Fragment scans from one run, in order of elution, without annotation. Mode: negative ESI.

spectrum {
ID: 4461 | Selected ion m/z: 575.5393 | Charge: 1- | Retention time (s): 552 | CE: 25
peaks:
110.9262 : 16
202.8378 : 10
223.2066 : 13
240.2329 : 30
241.2172 : 28
244.2658 : 37
266.2491 : 121
270.2815 : 44
282.2438 : 23
301.2069 : 12
408.0152 : 11
497.5067 : 35
499.5234 : 40
529.5329 : 999
}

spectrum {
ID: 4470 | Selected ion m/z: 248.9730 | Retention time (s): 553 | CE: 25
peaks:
248.9730 : 999
249.0351 : 11
}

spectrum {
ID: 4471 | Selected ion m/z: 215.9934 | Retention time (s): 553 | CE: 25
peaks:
144.0080 : 21
215.9934 : 999
}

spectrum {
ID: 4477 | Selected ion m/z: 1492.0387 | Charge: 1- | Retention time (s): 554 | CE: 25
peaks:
140.0107 : 62
173.1951 : 32
196.0375 : 35
229.1966 : 59
240.8381 : 34
255.2322 : 306
269.2484 : 550
279.2328 : 999
283.2434 : 267
295.8896 : 34
301.2379 : 174
327.2330 : 777
328.2343 : 39
452.2766 : 52
466.2946 : 123
714.5099 : 588
776.5237 : 964
801.4797 : 42
824.6271 : 41
1097.7494 : 36
1102.1016 : 42
1160.4388 : 34
1421.2976 : 48
}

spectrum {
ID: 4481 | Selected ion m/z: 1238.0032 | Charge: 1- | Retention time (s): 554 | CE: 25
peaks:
92.0481 : 24
150.8974 : 24
167.0108 : 33
228.1676 : 27
255.2333 : 349
279.2328 : 999
296.8138 : 24
301.2063 : 108
301.2481 : 42
452.2790 : 73
714.5071 : 682
866.2059 : 27
1074.5547 : 29
}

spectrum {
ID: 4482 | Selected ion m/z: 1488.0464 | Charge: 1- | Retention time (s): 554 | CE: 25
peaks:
110.9281 : 26
140.0105 : 36
255.2326 : 139
279.2330 : 999
280.2356 : 81
281.2482 : 197
283.2432 : 193
301.2205 : 66
327.1905 : 44
327.2325 : 534
368.0955 : 30
412.9131 : 25
436.2837 : 97
462.2987 : 69
478.2953 : 47
714.5098 : 200
715.5134 : 51
740.5259 : 320
741.5262 : 40
746.5153 : 382
747.5309 : 30
772.5300 : 317
1072.3336 : 28
}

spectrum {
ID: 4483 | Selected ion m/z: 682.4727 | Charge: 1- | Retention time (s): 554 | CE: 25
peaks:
76.0805 : 52
100.9327 : 120
115.9198 : 999
158.9747 : 758
272.2751 : 66
}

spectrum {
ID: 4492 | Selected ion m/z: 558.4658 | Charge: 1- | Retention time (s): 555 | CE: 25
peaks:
235.2225 : 455
262.3123 : 437
301.2006 : 878
301.2377 : 999
333.8121 : 464
409.2325 : 527
}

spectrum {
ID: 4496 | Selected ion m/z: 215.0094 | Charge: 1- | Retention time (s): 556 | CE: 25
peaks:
215.0093 : 999
215.0483 : 5
215.0583 : 9
215.1276 : 7
}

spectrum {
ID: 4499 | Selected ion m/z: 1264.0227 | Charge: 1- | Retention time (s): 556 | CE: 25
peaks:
108.1354 : 56
110.9407 : 66
113.8788 : 59
279.2328 : 999
280.2358 : 323
281.2486 : 300
282.2529 : 125
301.2273 : 358
369.0880 : 61
695.1660 : 63
740.5201 : 450
741.5245 : 584
975.2050 : 65
1115.6624 : 76
1252.8125 : 79
}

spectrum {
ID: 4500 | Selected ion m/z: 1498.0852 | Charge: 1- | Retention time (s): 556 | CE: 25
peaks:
78.9581 : 15
87.0594 : 13
140.0115 : 17
196.0383 : 19
255.2334 : 70
266.7277 : 14
279.2327 : 999
280.2362 : 249
281.2483 : 224
282.2523 : 57
301.2001 : 48
301.2440 : 48
478.2924 : 34
708.6779 : 15
714.5090 : 101
715.5150 : 110
725.3937 : 17
740.5229 : 314
741.5272 : 297
1068.6726 : 15
}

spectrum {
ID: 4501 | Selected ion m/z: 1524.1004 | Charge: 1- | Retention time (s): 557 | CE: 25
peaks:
77.1635 : 17
82.2800 : 18
111.4850 : 18
140.0103 : 32
147.8068 : 17
196.0388 : 18
255.2321 : 32
279.2327 : 999
280.2369 : 274
281.2484 : 319
282.2523 : 91
282.2818 : 19
301.2288 : 113
350.4479 : 16
478.2929 : 53
714.5061 : 35
715.5112 : 41
740.3873 : 30
740.5240 : 380
741.5261 : 387
742.5327 : 34
944.4678 : 21
}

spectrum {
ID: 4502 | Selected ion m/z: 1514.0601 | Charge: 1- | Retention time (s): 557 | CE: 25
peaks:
78.9578 : 40
85.8362 : 36
110.9315 : 31
119.0053 : 27
120.0246 : 28
140.0120 : 42
151.6156 : 30
167.1359 : 29
191.1803 : 32
221.6302 : 28
279.2329 : 999
280.2363 : 143
281.2486 : 394
282.2517 : 37
283.2421 : 238
301.2155 : 94
327.2332 : 572
444.2909 : 51
452.5009 : 31
462.3004 : 173
478.2923 : 41
578.4335 : 32
740.5234 : 536
741.5276 : 104
742.5296 : 71
772.5291 : 720
791.9291 : 33
}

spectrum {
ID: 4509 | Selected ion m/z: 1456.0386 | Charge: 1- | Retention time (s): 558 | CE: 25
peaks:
78.9576 : 13
140.0108 : 21
196.0378 : 14
255.2329 : 150
279.2328 : 999
281.2486 : 202
301.2298 : 21
452.2726 : 32
478.2953 : 23
714.5089 : 304
740.3673 : 11
740.5236 : 362
}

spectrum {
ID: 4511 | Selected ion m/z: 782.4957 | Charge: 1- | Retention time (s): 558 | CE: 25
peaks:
78.9577 : 20
140.0106 : 20
152.9952 : 20
160.7986 : 13
255.2328 : 336
270.2534 : 15
279.2328 : 999
279.2619 : 13
301.2146 : 35
303.2335 : 49
304.2347 : 37
305.2406 : 19
337.3109 : 17
391.2264 : 35
434.2673 : 17
452.2771 : 60
695.4653 : 43
714.5082 : 481
}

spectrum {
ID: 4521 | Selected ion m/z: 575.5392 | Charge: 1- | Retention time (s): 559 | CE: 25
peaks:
146.9060 : 77
165.1650 : 96
204.1742 : 87
266.2479 : 171
488.0999 : 94
529.5346 : 999
}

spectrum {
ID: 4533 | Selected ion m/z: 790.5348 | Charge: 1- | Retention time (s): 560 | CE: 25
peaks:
78.9579 : 21
140.0108 : 81
168.0432 : 40
196.0377 : 68
224.0690 : 19
241.2168 : 79
253.2164 : 88
255.2328 : 628
257.2280 : 29
259.2433 : 59
267.2327 : 559
269.2477 : 26
279.2338 : 23
281.2127 : 19
281.2484 : 504
282.2514 : 39
283.2362 : 81
283.2676 : 40
284.2452 : 19
285.2563 : 42
301.2177 : 113
303.2328 : 999
307.2643 : 370
309.2791 : 78
311.2756 : 57
327.2327 : 301
328.2364 : 59
329.2483 : 446
331.2650 : 27
355.2643 : 420
452.2782 : 43
478.2935 : 31
480.3073 : 85
504.3094 : 83
730.5397 : 560
790.5396 : 797
}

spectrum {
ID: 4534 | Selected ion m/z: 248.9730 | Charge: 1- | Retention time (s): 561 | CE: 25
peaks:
248.9119 : 8
248.9729 : 999
249.0351 : 9
249.1499 : 5
}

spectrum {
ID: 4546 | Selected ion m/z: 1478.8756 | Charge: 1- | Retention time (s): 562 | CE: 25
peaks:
87.0079 : 177
158.0450 : 166
190.8508 : 111
279.2320 : 195
297.1665 : 87
301.2083 : 285
306.0825 : 601
387.4478 : 87
907.7421 : 103
1478.8772 : 999
}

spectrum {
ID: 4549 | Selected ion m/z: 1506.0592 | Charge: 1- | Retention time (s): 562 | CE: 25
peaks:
76.3742 : 55
98.2647 : 71
107.2704 : 60
140.0113 : 63
174.4501 : 59
214.7979 : 62
231.3742 : 74
255.2328 : 199
256.2352 : 85
257.5335 : 61
279.2328 : 999
280.2370 : 259
281.2497 : 333
282.2523 : 106
283.2636 : 212
285.2555 : 70
301.2165 : 395
302.2196 : 144
303.2342 : 164
329.2481 : 386
330.2491 : 95
392.1644 : 62
452.2767 : 83
506.9805 : 59
740.5250 : 281
741.5284 : 365
764.5234 : 484
765.5276 : 594
941.2836 : 77
967.6646 : 79
}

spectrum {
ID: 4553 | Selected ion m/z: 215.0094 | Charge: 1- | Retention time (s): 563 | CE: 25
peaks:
214.9605 : 7
215.0093 : 999
215.1278 : 8
}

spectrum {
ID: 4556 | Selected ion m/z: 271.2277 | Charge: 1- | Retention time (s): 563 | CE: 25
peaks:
225.2232 : 64
271.2277 : 999
}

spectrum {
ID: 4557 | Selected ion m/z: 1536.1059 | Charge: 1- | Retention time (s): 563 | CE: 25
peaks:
84.9466 : 31
98.2693 : 34
110.9394 : 25
135.7204 : 21
140.0113 : 33
143.0775 : 25
144.8056 : 22
145.4152 : 22
149.2184 : 27
154.4834 : 20
196.0367 : 31
255.2326 : 345
257.2274 : 35
269.2493 : 27
279.2336 : 176
280.2358 : 37
281.2480 : 80
282.2524 : 25
283.2651 : 158
285.2577 : 142
301.2148 : 194
303.2334 : 120
329.2484 : 693
426.3628 : 26
452.2775 : 97
511.0199 : 28
740.5153 : 43
741.5242 : 50
764.5240 : 999
764.6815 : 51
830.3223 : 24
}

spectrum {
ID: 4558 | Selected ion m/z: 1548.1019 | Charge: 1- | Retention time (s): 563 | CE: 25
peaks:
91.3421 : 101
106.2763 : 101
123.6056 : 91
169.4268 : 98
255.2332 : 899
256.2354 : 169
279.2335 : 848
280.2364 : 258
283.2656 : 119
285.2581 : 234
286.2653 : 149
301.2212 : 999
302.2215 : 134
303.2327 : 192
304.2365 : 134
327.2321 : 115
329.2485 : 969
330.2523 : 338
452.2804 : 154
456.4027 : 100
462.3053 : 106
482.6749 : 95
490.4290 : 108
714.5075 : 397
715.5100 : 332
725.9545 : 131
742.6976 : 112
764.5258 : 937
765.5301 : 905
1238.4904 : 122
}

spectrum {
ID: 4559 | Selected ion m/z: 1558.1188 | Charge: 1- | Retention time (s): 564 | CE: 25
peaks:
76.8904 : 74
91.8209 : 82
110.5995 : 71
110.8063 : 86
141.5323 : 82
168.0442 : 96
223.0840 : 80
255.2334 : 463
256.2386 : 110
279.2338 : 128
283.2656 : 137
285.2597 : 150
301.2165 : 594
303.2330 : 180
327.2319 : 124
329.2482 : 999
330.2516 : 252
738.1874 : 94
764.5206 : 754
765.5256 : 692
}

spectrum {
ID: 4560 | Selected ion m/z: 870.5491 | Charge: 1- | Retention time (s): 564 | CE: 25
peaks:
112.9846 : 999
157.0149 : 100
255.2336 : 201
262.8202 : 82
263.0685 : 86
303.2308 : 292
327.2346 : 247
347.2592 : 173
423.4330 : 91
535.0749 : 84
651.6252 : 93
810.5653 : 122
818.5781 : 152
820.5743 : 115
}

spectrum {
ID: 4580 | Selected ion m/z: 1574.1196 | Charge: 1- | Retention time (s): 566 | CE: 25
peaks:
78.9579 : 46
82.2800 : 29
82.3915 : 22
86.6787 : 20
110.9386 : 20
140.0108 : 60
194.6733 : 18
196.0373 : 43
255.2331 : 370
256.2366 : 88
279.2330 : 999
279.2609 : 15
280.2359 : 256
281.2485 : 336
282.2514 : 85
301.2271 : 84
303.2334 : 21
305.2483 : 964
305.2882 : 35
305.9704 : 21
306.2520 : 273
329.2477 : 49
452.2788 : 69
453.2840 : 31
478.2954 : 47
479.2989 : 26
740.3705 : 27
740.5236 : 847
741.5284 : 729
764.5245 : 40
765.5291 : 67
1170.9872 : 24
1497.1285 : 22
}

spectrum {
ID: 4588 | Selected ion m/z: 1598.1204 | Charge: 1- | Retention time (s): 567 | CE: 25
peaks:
78.4070 : 12
78.9580 : 24
82.6412 : 11
84.9463 : 38
84.9516 : 14
105.9979 : 11
111.7188 : 11
120.8263 : 11
135.5761 : 11
140.0113 : 55
144.9038 : 14
196.0368 : 33
231.2119 : 16
255.2328 : 425
257.2266 : 36
281.2482 : 36
283.2652 : 125
285.2587 : 190
301.2196 : 255
303.2332 : 125
314.0660 : 12
327.2325 : 42
328.2353 : 20
329.2019 : 14
329.2484 : 799
329.2949 : 20
434.2723 : 15
452.2782 : 113
480.3103 : 17
703.5869 : 13
704.5828 : 18
718.9002 : 12
762.5117 : 13
763.5096 : 27
764.5236 : 999
1431.3344 : 12
}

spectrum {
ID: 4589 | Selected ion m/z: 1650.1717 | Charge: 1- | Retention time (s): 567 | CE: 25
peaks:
79.4498 : 48
168.0424 : 59
174.6277 : 48
216.1911 : 54
224.0682 : 56
269.2492 : 353
270.2519 : 58
279.2331 : 999
280.2345 : 257
283.2354 : 88
283.2705 : 300
301.2164 : 155
327.2326 : 706
328.2376 : 168
508.3409 : 163
756.5540 : 814
757.5593 : 670
818.5703 : 817
819.5727 : 842
1209.4452 : 61
1312.9868 : 67
}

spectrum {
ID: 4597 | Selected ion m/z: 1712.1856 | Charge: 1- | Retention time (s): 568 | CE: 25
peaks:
78.9579 : 19
81.8061 : 10
90.9515 : 38
91.0630 : 36
168.0424 : 46
191.1802 : 11
204.6356 : 12
204.8867 : 11
224.0688 : 35
229.1958 : 43
230.1988 : 10
249.1866 : 13
283.2370 : 107
283.2696 : 465
284.2418 : 42
284.2675 : 102
327.2328 : 914
328.2363 : 260
490.3303 : 27
508.3406 : 154
509.3443 : 54
534.2971 : 10
818.5710 : 999
819.5742 : 955
878.5916 : 31
879.5967 : 35
}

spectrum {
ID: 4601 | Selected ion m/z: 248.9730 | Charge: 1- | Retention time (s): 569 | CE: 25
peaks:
248.9110 : 8
248.9730 : 999
249.0348 : 10
249.1492 : 6
}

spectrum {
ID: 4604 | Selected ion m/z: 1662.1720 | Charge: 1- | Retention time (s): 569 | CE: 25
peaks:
80.1069 : 106
87.6583 : 108
115.3966 : 91
139.4697 : 105
180.2799 : 104
255.2332 : 327
277.2174 : 165
279.2330 : 254
283.2679 : 577
284.1686 : 118
284.2708 : 137
305.2485 : 891
306.2529 : 187
327.2331 : 659
328.2373 : 289
762.2163 : 107
768.5549 : 999
769.5601 : 761
818.5715 : 873
819.5754 : 829
856.6862 : 115
964.8027 : 121
}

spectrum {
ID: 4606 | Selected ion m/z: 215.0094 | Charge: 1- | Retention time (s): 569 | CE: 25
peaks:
215.0094 : 999
215.0590 : 8
215.1274 : 10
}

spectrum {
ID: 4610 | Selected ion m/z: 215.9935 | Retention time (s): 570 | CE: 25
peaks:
144.0082 : 24
215.9929 : 999
}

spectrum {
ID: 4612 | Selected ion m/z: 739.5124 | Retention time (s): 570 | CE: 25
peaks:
76.0576 : 15
108.0741 : 12
140.0108 : 59
157.0226 : 14
196.0387 : 34
198.2287 : 13
221.8249 : 12
255.2326 : 436
256.2362 : 275
259.2417 : 65
260.2467 : 56
279.2330 : 29
280.2352 : 22
301.2350 : 31
303.2330 : 999
304.2364 : 973
304.2770 : 29
305.2433 : 26
452.2784 : 70
453.2828 : 89
706.0796 : 13
739.5123 : 635
}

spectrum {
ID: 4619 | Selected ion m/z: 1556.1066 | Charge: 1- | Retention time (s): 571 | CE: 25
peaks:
75.8061 : 10
80.2784 : 23
140.0106 : 14
205.1958 : 14
259.2430 : 59
303.2327 : 999
418.2727 : 51
436.2833 : 158
722.5135 : 631
}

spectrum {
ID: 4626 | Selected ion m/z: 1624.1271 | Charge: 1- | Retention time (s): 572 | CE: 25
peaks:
78.1274 : 47
84.2319 : 50
100.4553 : 44
196.0358 : 70
231.3583 : 63
281.2482 : 633
282.2520 : 177
285.2592 : 186
286.2630 : 84
303.2324 : 503
304.2345 : 112
329.2484 : 999
330.2514 : 329
369.8015 : 54
428.8225 : 50
436.2834 : 66
478.2938 : 135
709.5117 : 56
722.5123 : 449
723.5143 : 247
790.5403 : 730
791.5432 : 705
1215.6617 : 59
1482.5996 : 68
}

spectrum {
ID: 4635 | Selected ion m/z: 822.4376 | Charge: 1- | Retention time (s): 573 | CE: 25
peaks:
77.0250 : 57
78.9577 : 93
111.0907 : 61
115.9191 : 82
141.9596 : 137
159.8930 : 235
179.8913 : 103
196.8941 : 192
197.1883 : 72
205.9316 : 62
269.2484 : 149
270.2514 : 74
283.2626 : 92
301.2171 : 421
303.2336 : 565
304.2354 : 199
305.2417 : 136
375.2309 : 383
393.2417 : 99
460.1670 : 137
481.1071 : 66
500.1877 : 102
502.2034 : 442
537.4167 : 69
754.5333 : 318
762.3944 : 591
804.4205 : 341
822.4291 : 999
}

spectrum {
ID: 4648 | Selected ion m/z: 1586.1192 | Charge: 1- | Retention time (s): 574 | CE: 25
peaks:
76.1105 : 26
78.2587 : 24
103.9356 : 24
108.7443 : 23
110.9320 : 30
140.0109 : 41
141.9279 : 23
142.8271 : 25
246.2758 : 25
255.2306 : 38
259.2439 : 58
269.2487 : 428
270.2519 : 97
274.7209 : 27
294.7543 : 26
303.2328 : 999
304.2361 : 280
408.0411 : 25
466.2947 : 95
467.2994 : 44
715.5767 : 38
752.5251 : 447
753.5273 : 458
909.4086 : 35
1512.7300 : 29
}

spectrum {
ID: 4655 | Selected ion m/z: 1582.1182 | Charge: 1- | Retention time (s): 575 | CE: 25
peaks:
76.6991 : 40
86.3823 : 37
98.2687 : 40
110.3847 : 38
112.9846 : 253
140.0127 : 43
228.9177 : 44
259.2428 : 47
301.2301 : 274
303.2330 : 999
329.2482 : 375
370.3900 : 39
436.2842 : 71
462.2983 : 132
715.5693 : 46
748.5279 : 897
1084.7369 : 47
1119.7456 : 46
1124.2589 : 43
}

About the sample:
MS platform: Thermo Q Exactive Plus Orbitrap
Method: negative mode, reversed phase C18
Run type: pooled QC
Run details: chromatography: Reversed phase; ACQUITY UPLC CSH C18 (100 x 2.1mm,1.7um); material: Liver
Data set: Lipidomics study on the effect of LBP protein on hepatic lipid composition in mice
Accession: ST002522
